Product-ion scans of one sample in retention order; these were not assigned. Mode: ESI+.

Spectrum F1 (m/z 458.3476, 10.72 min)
#1 85.101=24
#2 89.060=81
#3 121.065=76
#4 133.086=66
#5 165.091=54
#6 209.117=22
#7 247.206=19
#8 291.231=23
#9 315.180=100
#10 441.321=27

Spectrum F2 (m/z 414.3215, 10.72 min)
#1 85.101=20
#2 89.060=49
#3 93.070=8
#4 121.065=63
#5 133.086=26
#6 165.091=46
#7 209.117=12
#8 271.154=100
#9 397.295=9
#10 414.324=56

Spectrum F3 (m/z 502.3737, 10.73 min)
#1 85.101=20
#2 89.060=100
#3 121.065=72
#4 133.086=71
#5 165.091=49
#6 177.112=20
#7 209.117=18
#8 291.232=33
#9 359.206=52
#10 485.347=22

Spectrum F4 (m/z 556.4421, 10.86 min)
#1 85.101=14
#2 89.060=100
#3 117.091=9
#4 131.070=5
#5 133.086=62
#6 177.112=19
#7 257.247=7
#8 270.315=17
#9 371.228=7
#10 539.416=10

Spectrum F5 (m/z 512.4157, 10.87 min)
#1 85.101=18
#2 89.060=100
#3 97.101=4
#4 117.091=5
#5 133.086=58
#6 177.112=19
#7 257.247=8
#8 301.273=5
#9 327.201=9
#10 495.389=14

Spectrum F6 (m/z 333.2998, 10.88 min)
#1 85.101=61
#2 89.060=100
#3 107.070=7
#4 133.086=25
#5 151.096=61
#6 283.242=15

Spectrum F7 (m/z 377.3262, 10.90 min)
#1 85.101=36
#2 89.060=100
#3 97.101=4
#4 107.070=7
#5 133.086=47
#6 151.096=9
#7 177.112=9
#8 195.123=47

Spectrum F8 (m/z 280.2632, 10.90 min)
#1 81.070=86
#2 83.086=56
#3 95.086=99
#4 97.101=41
#5 109.101=72
#6 123.117=36
#7 133.101=30
#8 245.226=82
#9 263.237=100
#10 280.263=69

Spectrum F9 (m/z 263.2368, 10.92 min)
#1 81.070=67
#2 95.086=79
#3 107.086=12
#4 109.101=55
#5 121.101=17
#6 123.117=29
#7 149.132=12
#8 161.132=12
#9 245.226=23
#10 263.237=100

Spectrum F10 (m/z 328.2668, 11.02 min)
#1 81.070=79
#2 83.086=45
#3 95.085=90
#4 97.101=35
#5 109.101=63
#6 123.117=36
#7 133.101=35
#8 245.226=91
#9 263.237=100
#10 280.263=70

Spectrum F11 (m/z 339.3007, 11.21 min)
#1 81.070=15
#2 95.086=21
#3 109.101=16
#4 180.138=12
#5 197.165=20
#6 304.263=28
#7 305.247=17
#8 321.290=83
#9 322.274=11
#10 339.302=100

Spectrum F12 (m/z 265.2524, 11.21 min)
#1 81.070=25
#2 83.086=36
#3 95.085=28
#4 97.101=35
#5 109.101=25
#6 121.101=22
#7 135.117=32
#8 149.133=10
#9 247.242=30
#10 265.252=100

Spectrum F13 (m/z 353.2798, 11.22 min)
#1 78.092=35
#2 81.070=89
#3 83.086=45
#4 95.085=100
#5 109.102=57
#6 278.244=40

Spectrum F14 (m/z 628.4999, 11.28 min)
#1 85.101=16
#2 87.044=6
#3 89.060=100
#4 97.101=6
#5 117.091=6
#6 133.086=54
#7 177.112=19
#8 285.278=7
#9 415.254=5
#10 611.472=7

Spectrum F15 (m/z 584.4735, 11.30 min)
#1 85.101=15
#2 87.044=5
#3 89.060=100
#4 97.101=4
#5 117.091=7
#6 133.086=61
#7 177.112=19
#8 285.279=8
#9 329.304=4
#10 567.446=9

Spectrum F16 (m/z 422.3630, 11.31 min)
#1 95.085=21
#2 97.101=12
#3 123.080=5
#4 140.107=100
#5 158.118=88

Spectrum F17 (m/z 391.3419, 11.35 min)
#1 85.101=14
#2 89.060=100
#3 107.070=8
#4 133.086=38
#5 151.097=7
#6 177.112=7
#7 195.123=18
#8 350.258=6

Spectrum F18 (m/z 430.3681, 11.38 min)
#1 81.070=12
#2 93.070=100
#3 95.086=8
#4 109.101=8
#5 110.097=13
#6 133.101=85
#7 150.128=13
#8 151.112=62
#9 168.138=38
#10 430.367=31

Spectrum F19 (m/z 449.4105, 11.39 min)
#1 85.065=10
#2 168.138=100
#3 185.165=57
#4 432.382=7

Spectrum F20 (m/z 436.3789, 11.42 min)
#1 109.101=15
#2 137.096=5
#3 154.123=90
#4 172.133=100
#5 418.368=4

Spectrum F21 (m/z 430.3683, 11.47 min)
#1 81.070=15
#2 93.070=100
#3 95.085=6
#4 109.101=13
#5 110.096=23
#6 133.101=89
#7 150.128=16
#8 151.112=76
#9 168.138=59
#10 430.363=88

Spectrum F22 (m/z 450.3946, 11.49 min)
#1 91.054=8
#2 93.070=85
#3 105.070=8
#4 107.086=15
#5 123.117=10
#6 133.101=100
#7 151.112=69
#8 168.139=12
#9 169.122=15
#10 282.279=9

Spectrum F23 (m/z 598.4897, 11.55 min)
#1 85.101=12
#2 87.044=7
#3 89.060=100
#4 117.091=10
#5 133.086=52
#6 177.113=17
#7 581.459=6

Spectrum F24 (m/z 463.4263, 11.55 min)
#1 182.154=100
#2 199.180=31
#3 446.402=6

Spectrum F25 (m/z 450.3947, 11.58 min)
#1 93.070=42
#2 107.085=16
#3 109.101=12
#4 133.101=46
#5 140.107=10
#6 151.112=36
#7 154.123=34
#8 168.138=78
#9 186.149=100
#10 432.384=6

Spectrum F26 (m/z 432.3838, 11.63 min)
#1 83.086=12
#2 93.070=100
#3 109.101=16
#4 110.097=22
#5 133.101=73
#6 150.128=21
#7 151.112=53
#8 168.138=82
#9 265.252=12
#10 282.279=44

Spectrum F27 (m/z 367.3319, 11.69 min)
#1 81.070=8
#2 95.086=6
#3 109.101=5
#4 208.170=11
#5 225.197=6
#6 332.293=15
#7 333.279=13
#8 349.322=40
#9 350.305=8
#10 367.333=100

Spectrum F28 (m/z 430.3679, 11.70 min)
#1 81.070=9
#2 91.054=20
#3 93.070=35
#4 95.085=8
#5 119.086=69
#6 136.112=100
#7 149.096=5
#8 151.112=33
#9 168.138=52
#10 398.342=11

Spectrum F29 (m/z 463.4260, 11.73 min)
#1 93.070=11
#2 109.101=10
#3 133.101=16
#4 151.111=8
#5 154.123=100
#6 168.138=16
#7 171.149=75
#8 432.383=4
#9 446.397=4
#10 463.422=8

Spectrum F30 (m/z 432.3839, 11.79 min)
#1 91.054=8
#2 93.070=100
#3 105.070=7
#4 110.096=19
#5 133.101=76
#6 150.128=14
#7 151.112=55
#8 168.138=42
#9 282.279=14
#10 432.385=11

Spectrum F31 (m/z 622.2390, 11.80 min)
#1 115.057=16
#2 133.068=11
#3 143.089=100

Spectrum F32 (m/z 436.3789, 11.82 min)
#1 95.086=16
#2 97.101=8
#3 140.107=47
#4 172.133=100

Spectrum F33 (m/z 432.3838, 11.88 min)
#1 91.054=12
#2 93.070=100
#3 110.096=23
#4 119.085=14
#5 121.101=15
#6 133.101=87
#7 136.112=15
#8 150.128=19
#9 151.112=51
#10 168.138=81

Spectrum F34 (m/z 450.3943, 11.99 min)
#1 95.085=5
#2 109.101=17
#3 137.096=6
#4 154.123=85
#5 186.149=100
#6 450.400=5

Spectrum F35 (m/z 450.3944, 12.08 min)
#1 95.085=5
#2 109.101=12
#3 154.123=56
#4 186.149=100
#5 418.366=4

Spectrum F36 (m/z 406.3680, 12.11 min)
#1 91.054=18
#2 93.070=40
#3 95.085=4
#4 119.086=75
#5 125.096=5
#6 136.112=100
#7 151.112=39
#8 168.138=48
#9 256.263=10
#10 374.342=11

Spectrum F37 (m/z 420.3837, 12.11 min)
#1 79.054=5
#2 95.085=7
#3 107.085=5
#4 124.112=15
#5 138.128=100
#6 139.112=32
#7 156.138=71

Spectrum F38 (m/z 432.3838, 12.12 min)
#1 91.054=20
#2 93.070=40
#3 95.085=6
#4 107.085=6
#5 119.086=84
#6 136.112=100
#7 151.112=40
#8 168.138=40
#9 400.357=12
#10 432.385=21

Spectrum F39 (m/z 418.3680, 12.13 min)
#1 91.054=10
#2 93.070=33
#3 95.086=19
#4 109.101=11
#5 119.086=32
#6 136.112=28
#7 137.096=18
#8 154.123=100
#9 282.279=12
#10 418.368=34

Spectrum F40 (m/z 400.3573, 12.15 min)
#1 91.054=9
#2 93.070=8
#3 119.086=100
#4 136.112=33
#5 400.355=5

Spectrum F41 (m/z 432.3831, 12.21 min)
#1 91.054=16
#2 93.070=38
#3 95.086=5
#4 119.086=74
#5 136.112=100
#6 138.128=5
#7 151.112=35
#8 168.138=55
#9 400.357=12
#10 432.383=37

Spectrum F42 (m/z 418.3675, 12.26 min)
#1 91.054=7
#2 93.070=30
#3 95.086=14
#4 109.101=6
#5 119.085=24
#6 136.112=33
#7 137.096=21
#8 154.123=100
#9 282.279=7

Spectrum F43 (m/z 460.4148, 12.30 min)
#1 81.070=8
#2 91.054=7
#3 93.070=100
#4 105.070=7
#5 110.096=17
#6 133.101=73
#7 150.128=12
#8 151.112=54
#9 168.138=27
#10 310.310=12

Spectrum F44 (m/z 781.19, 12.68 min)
#1 91.057=31
#2 300.062=6
#3 302.059=6
#4 357.068=6
#5 358.069=6
#6 359.028=6
#7 361.028=6
#8 740.463=6
#9 779.271=5
#10 781.188=100

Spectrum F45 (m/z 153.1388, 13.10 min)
#1 89.002=100
#2 98.007=41
#3 101.011=20
#4 111.968=19
#5 112.018=20
#6 117.960=25
#7 129.979=10
#8 135.970=16
#9 140.975=12
#10 153.139=52

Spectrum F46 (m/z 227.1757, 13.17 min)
#1 83.086=5
#2 100.112=100
#3 209.165=29
#4 227.176=41

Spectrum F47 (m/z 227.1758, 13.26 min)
#1 83.086=4
#2 100.112=100
#3 209.165=33
#4 227.176=45

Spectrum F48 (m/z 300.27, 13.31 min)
#1 180.888=7
#2 197.891=28
#3 208.883=6
#4 214.893=3
#5 215.901=24
#6 220.885=4
#7 235.871=3
#8 253.881=50
#9 276.897=14
#10 300.268=100

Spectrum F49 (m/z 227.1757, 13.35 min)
#1 100.112=100
#2 209.165=31
#3 227.176=44

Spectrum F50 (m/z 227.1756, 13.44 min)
#1 83.086=4
#2 100.112=100
#3 209.165=30
#4 227.175=44

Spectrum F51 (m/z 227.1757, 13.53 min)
#1 83.086=4
#2 100.112=100
#3 209.165=30
#4 227.176=43

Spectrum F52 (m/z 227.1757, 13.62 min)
#1 83.086=4
#2 100.112=100
#3 209.165=31
#4 227.176=43

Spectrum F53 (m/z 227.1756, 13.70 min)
#1 100.112=100
#2 209.165=31
#3 227.176=48

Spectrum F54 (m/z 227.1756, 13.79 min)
#1 83.086=4
#2 100.112=100
#3 209.165=33
#4 227.176=44

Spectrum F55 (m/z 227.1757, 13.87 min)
#1 83.086=4
#2 100.112=100
#3 209.165=34
#4 227.176=44

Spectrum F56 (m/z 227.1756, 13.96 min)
#1 83.086=5
#2 100.112=100
#3 209.165=31
#4 227.175=43

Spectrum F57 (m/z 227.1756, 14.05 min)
#1 83.086=4
#2 100.112=100
#3 209.165=31
#4 227.176=44

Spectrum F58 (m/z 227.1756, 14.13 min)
#1 83.086=4
#2 100.112=100
#3 209.165=31
#4 227.175=42

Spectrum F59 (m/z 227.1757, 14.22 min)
#1 83.086=4
#2 100.112=100
#3 209.165=32
#4 227.176=41

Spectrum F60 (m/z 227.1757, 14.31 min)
#1 83.086=4
#2 100.112=100
#3 209.165=33
#4 227.176=43

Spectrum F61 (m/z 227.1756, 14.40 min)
#1 83.086=4
#2 100.112=100
#3 209.165=31
#4 227.176=48

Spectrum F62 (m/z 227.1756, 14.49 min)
#1 83.086=4
#2 100.112=100
#3 209.165=31
#4 227.176=44

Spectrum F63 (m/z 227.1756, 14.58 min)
#1 83.086=5
#2 100.112=100
#3 209.165=32
#4 227.176=45

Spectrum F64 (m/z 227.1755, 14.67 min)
#1 83.086=4
#2 100.112=100
#3 209.165=35
#4 227.175=47

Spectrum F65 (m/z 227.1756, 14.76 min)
#1 100.112=100
#2 209.165=32
#3 227.176=43

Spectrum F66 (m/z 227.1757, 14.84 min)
#1 83.086=5
#2 100.112=100
#3 209.165=30
#4 227.176=44

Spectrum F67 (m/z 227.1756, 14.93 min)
#1 100.112=100
#2 209.165=30
#3 227.176=44

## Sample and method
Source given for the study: environmental samples
Mass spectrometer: Q Exactive
Setting: coral reef, Moorea
Material: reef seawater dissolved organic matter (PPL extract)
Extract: solid-phase extraction (PPL)
Study: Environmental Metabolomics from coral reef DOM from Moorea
